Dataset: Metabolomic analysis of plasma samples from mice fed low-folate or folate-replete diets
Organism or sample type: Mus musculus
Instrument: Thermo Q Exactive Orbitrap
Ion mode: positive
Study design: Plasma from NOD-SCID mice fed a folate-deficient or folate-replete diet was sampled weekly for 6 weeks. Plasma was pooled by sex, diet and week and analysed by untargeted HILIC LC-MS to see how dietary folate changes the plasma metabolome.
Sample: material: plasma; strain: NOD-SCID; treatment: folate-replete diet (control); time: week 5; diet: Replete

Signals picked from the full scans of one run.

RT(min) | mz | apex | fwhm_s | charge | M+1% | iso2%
27.42 | 1072.078 | 7.0e4 | 2 | - | - | -
27.42 | 1021.902 | 6.6e4 | 2 | - | - | -
27.42 | 1089.277 | 1.2e5 | 2 | 2 | 105 | -
27.43 | 1091.283 | 7.1e4 | 3 | - | - | -
27.43 | 1096.348 | 6.1e4 | 2 | - | - | -
27.44 | 1059.575 | 7.4e4 | 4 | - | - | -
27.44 | 1093.410 | 7.3e4 | 2 | - | - | -
27.44 | 1090.160 | 6.6e4 | 2 | - | - | -
27.44 | 1070.528 | 7.7e4 | 2 | - | - | -
27.45 | 1081.957 | 7.0e4 | 2 | - | - | -
27.45 | 1091.408 | 6.3e4 | 10 | - | - | -
27.45 | 1015.320 | 5.9e4 | 3 | - | - | -
27.45 | 1043.151 | 1.1e5 | 2 | - | - | -
27.45 | 1089.288 | 1.0e5 | 2 | - | - | -
27.45 | 1051.410 | 6.5e4 | 3 | - | - | -
27.45 | 1074.864 | 6.3e4 | 2 | - | - | -
27.45 | 1092.170 | 6.0e4 | 2 | - | - | -
27.46 | 1084.285 | 7.1e4 | 2 | - | - | -
27.46 | 1035.204 | 1.1e5 | 2 | - | - | -
27.46 | 1090.139 | 6.1e4 | 2 | - | - | -
27.47 | 1071.033 | 6.1e4 | 2 | - | - | -
27.47 | 1046.490 | 6.1e4 | 2 | - | - | -
27.47 | 1080.395 | 6.3e4 | 2 | - | - | -
27.47 | 1083.923 | 6.0e4 | 1 | - | - | -
27.48 | 1041.671 | 9.6e4 | 2 | - | - | -
27.48 | 1061.264 | 9.6e4 | 5 | - | - | -
27.48 | 1084.628 | 8.4e4 | 2 | - | - | -
27.49 | 1007.885 | 6.7e4 | 2 | - | - | -
27.49 | 1070.114 | 6.3e4 | 3 | - | - | -
27.49 | 1083.274 | 6.7e4 | 3 | - | - | -
27.49 | 1071.481 | 7.2e4 | 2 | - | - | -
27.50 | 1092.939 | 1.0e5 | 2 | - | - | -
27.50 | 1026.550 | 9.0e4 | 2 | - | - | -
27.50 | 1067.035 | 7.8e4 | 2 | - | - | -
27.50 | 1017.973 | 6.8e4 | 3 | - | - | -
27.50 | 1047.098 | 6.7e4 | 2 | - | - | -
27.50 | 1091.910 | 1.8e5 | 2 | - | - | -
27.50 | 1070.502 | 8.4e4 | 2 | - | - | -
27.50 | 1095.006 | 6.9e4 | 2 | - | - | -
27.50 | 1023.290 | 6.7e4 | 2 | - | - | -
27.51 | 1081.984 | 2.0e5 | 2 | - | - | -
27.51 | 1065.168 | 1.1e5 | 2 | - | - | -
27.51 | 1014.064 | 7.9e4 | 2 | - | - | -
27.51 | 1086.470 | 7.7e4 | 3 | - | - | -
27.51 | 1092.666 | 7.5e4 | 2 | - | - | -
27.51 | 1046.414 | 7.1e4 | 2 | - | - | -
27.51 | 1073.286 | 7.0e4 | 2 | - | - | -
27.51 | 1045.487 | 8.4e4 | 2 | - | - | -
27.51 | 1027.059 | 7.2e4 | 1 | - | - | -
27.52 | 1089.655 | 1.4e5 | 2 | - | - | -
27.52 | 1048.387 | 1.1e5 | 2 | - | - | -
27.52 | 1089.908 | 1.1e5 | 10 | - | - | -
27.52 | 1065.265 | 1.1e5 | 2 | - | - | -
27.52 | 1080.536 | 8.6e4 | 3 | - | - | -
27.52 | 1080.809 | 8.4e4 | 1 | - | - | -
27.52 | 1096.651 | 7.3e4 | 2 | - | - | -
27.53 | 1016.999 | 1.0e5 | 3 | - | - | -
27.53 | 1071.439 | 7.8e4 | 2 | - | - | -
27.53 | 1037.812 | 1.1e5 | 2 | - | - | -
27.53 | 1080.096 | 9.0e4 | 3 | - | - | -
27.53 | 1074.896 | 6.5e4 | 1 | - | - | -
27.53 | 1090.511 | 6.3e4 | 5 | - | - | -
27.53 | 1092.279 | 7.6e4 | 1 | - | - | -
27.53 | 1061.712 | 7.0e4 | 3 | - | - | -
27.54 | 1089.157 | 1.3e5 | 2 | - | - | -
27.54 | 1086.270 | 7.4e4 | 2 | - | - | -
27.54 | 1055.228 | 6.2e4 | 2 | - | - | -
27.54 | 1090.955 | 6.2e4 | 1 | - | - | -
27.54 | 1091.658 | 2.0e5 | 2 | - | - | -
27.54 | 1057.819 | 6.6e4 | 2 | - | - | -
27.55 | 1041.340 | 7.8e4 | 3 | - | - | -
27.55 | 1035.084 | 7.7e4 | 2 | - | - | -
27.55 | 1090.843 | 6.2e4 | 1 | 1 | 89 | -
27.55 | 1092.033 | 1.2e5 | 4 | - | - | -
27.55 | 1040.580 | 1.2e5 | 3 | - | - | -
27.55 | 1069.122 | 9.4e4 | 1 | - | - | -
27.55 | 1044.568 | 6.5e4 | 2 | - | - | -
27.55 | 1071.464 | 6.2e4 | 3 | - | - | -
27.56 | 1055.207 | 1.0e5 | 3 | - | - | -
27.56 | 1030.009 | 7.7e4 | 2 | - | - | -
27.56 | 1092.155 | 1.6e5 | 3 | - | - | -
27.56 | 1069.542 | 8.7e4 | 2 | - | - | -
27.56 | 1071.055 | 7.9e4 | 2 | - | - | -
27.56 | 1032.382 | 7.2e4 | 4 | - | - | -
27.56 | 1062.393 | 6.7e4 | 5 | - | - | -
27.56 | 1015.479 | 6.0e4 | 3 | - | - | -
27.57 | 1087.648 | 1.1e5 | 2 | - | - | -
27.57 | 1071.898 | 7.5e4 | 3 | - | - | -
27.57 | 1095.284 | 1.1e5 | 3 | - | - | -
27.57 | 1072.847 | 8.9e4 | 2 | - | - | -
27.57 | 1089.531 | 1.6e5 | 5 | 2 | 66 | -
27.57 | 1079.781 | 1.3e5 | 1 | - | - | -
27.57 | 1061.772 | 1.2e5 | 2 | - | - | -
27.57 | 1037.693 | 9.3e4 | 3 | - | - | -
27.58 | 1075.746 | 1.2e5 | 2 | - | - | -
27.58 | 1061.840 | 1.2e5 | 2 | - | - | -
27.58 | 1091.907 | 1.1e5 | 5 | - | - | -
27.58 | 1030.612 | 9.7e4 | 2 | - | - | -
27.58 | 1042.083 | 9.0e4 | 2 | - | - | -
27.58 | 1015.319 | 9.0e4 | 2 | 2 | 88 | -
27.58 | 1044.852 | 8.2e4 | 3 | 1 | 105 | -
27.58 | 1012.195 | 6.3e4 | 3 | - | - | -
27.59 | 1058.996 | 9.7e4 | 3 | - | - | -
27.59 | 1024.635 | 9.3e4 | 3 | - | - | -
27.59 | 1064.344 | 6.6e4 | 2 | - | - | -
27.59 | 1080.467 | 7.6e4 | 2 | - | - | -
27.60 | 1089.784 | 1.2e5 | 7 | - | - | -
27.60 | 1017.395 | 8.6e4 | 2 | - | - | -
27.60 | 1095.164 | 6.8e4 | 4 | - | - | -
27.60 | 1078.917 | 6.3e4 | 3 | - | - | -
27.60 | 1066.781 | 6.3e4 | 2 | - | - | -
27.60 | 1091.538 | 1.2e5 | 6 | - | - | -
27.60 | 1096.146 | 1.2e5 | 3 | - | - | -
27.60 | 1084.452 | 8.4e4 | 2 | - | - | -
27.60 | 1080.297 | 8.4e4 | 3 | - | - | -
27.61 | 1089.407 | 1.4e5 | 3 | - | - | -
27.61 | 1052.313 | 7.1e4 | 1 | - | - | -
27.61 | 1034.687 | 6.9e4 | 3 | - | - | -
27.61 | 1015.712 | 6.7e4 | 3 | - | - | -
27.61 | 1074.856 | 1.1e5 | 3 | - | - | -
27.61 | 1088.644 | 8.0e4 | 2 | - | - | -
27.61 | 1059.236 | 7.8e4 | 1 | - | - | -
27.61 | 1050.145 | 1.2e5 | 2 | - | - | -
27.62 | 1042.010 | 1.1e5 | 3 | - | - | -
27.62 | 1065.063 | 1.1e5 | 2 | - | - | -
27.62 | 1089.282 | 1.0e5 | 3 | - | - | -
27.62 | 1015.652 | 9.8e4 | 6 | - | - | -
27.62 | 1042.217 | 9.1e4 | 1 | - | - | -
27.62 | 1073.050 | 6.6e4 | 2 | - | - | -
27.62 | 1032.298 | 6.3e4 | 2 | - | - | -
27.62 | 1039.273 | 1.1e5 | 2 | - | - | -
27.62 | 1037.848 | 8.9e4 | 3 | - | - | -
27.62 | 1023.487 | 6.6e4 | 3 | - | - | -
27.62 | 1054.525 | 6.3e4 | 2 | - | - | -
27.63 | 1087.623 | 7.4e4 | 4 | - | - | -
27.63 | 1032.490 | 9.7e4 | 2 | - | - | -
27.63 | 1072.327 | 6.2e4 | 4 | - | - | -
27.63 | 1010.954 | 6.1e4 | 1 | - | - | -
27.64 | 1076.327 | 6.2e4 | 2 | - | - | -
27.64 | 1091.415 | 1.3e5 | 3 | - | - | -
27.64 | 1092.284 | 7.5e4 | 3 | - | - | -
27.65 | 1079.628 | 8.4e4 | 2 | - | - | -
27.65 | 1084.075 | 8.0e4 | 2 | - | - | -
27.65 | 1062.537 | 6.0e4 | 2 | - | - | -
27.65 | 1095.293 | 1.5e5 | 2 | - | - | -
27.65 | 1061.461 | 7.2e4 | 1 | - | - | -
27.65 | 1073.356 | 6.0e4 | 3 | - | - | -
27.66 | 1041.674 | 8.8e4 | 3 | - | - | -
27.66 | 1094.280 | 7.6e4 | 3 | - | - | -
27.66 | 1040.963 | 6.7e4 | 1 | - | - | -
27.66 | 1091.788 | 1.5e5 | 1 | - | - | -
27.66 | 1063.620 | 9.3e4 | 2 | - | - | -
27.66 | 1087.788 | 7.2e4 | 2 | - | - | -
27.66 | 1055.262 | 6.7e4 | 3 | - | - | -
27.66 | 1091.288 | 6.4e4 | 5 | - | - | -
27.67 | 1023.999 | 9.6e4 | 2 | - | - | -
27.67 | 1087.526 | 7.9e4 | 2 | - | - | -
27.67 | 1041.951 | 7.5e4 | 2 | - | - | -
27.67 | 1078.978 | 6.9e4 | 2 | - | - | -
27.67 | 1092.536 | 1.0e5 | 2 | - | - | -
27.67 | 1047.735 | 6.5e4 | 2 | - | - | -
27.67 | 1042.080 | 6.3e4 | 4 | - | - | -
27.68 | 1079.583 | 8.4e4 | 1 | - | - | -
27.68 | 1046.617 | 7.4e4 | 2 | 1 | 53 | -
27.68 | 1096.476 | 6.7e4 | 2 | - | - | -
27.68 | 1073.063 | 6.5e4 | 2 | - | - | -
27.70 | 1074.851 | 8.2e4 | 2 | - | - | -
27.72 | 1014.709 | 7.7e4 | 1 | - | - | -
27.72 | 1015.651 | 6.3e4 | 5 | - | - | -
27.73 | 1041.510 | 6.2e4 | 2 | - | - | -
27.75 | 1043.575 | 7.5e4 | 2 | - | - | -
27.78 | 1045.674 | 6.0e4 | 1 | - | - | -
27.80 | 1091.665 | 6.1e4 | 5 | - | - | -
27.83 | 1091.412 | 9.1e4 | 2 | - | - | -
27.83 | 1049.219 | 6.2e4 | 2 | - | - | -
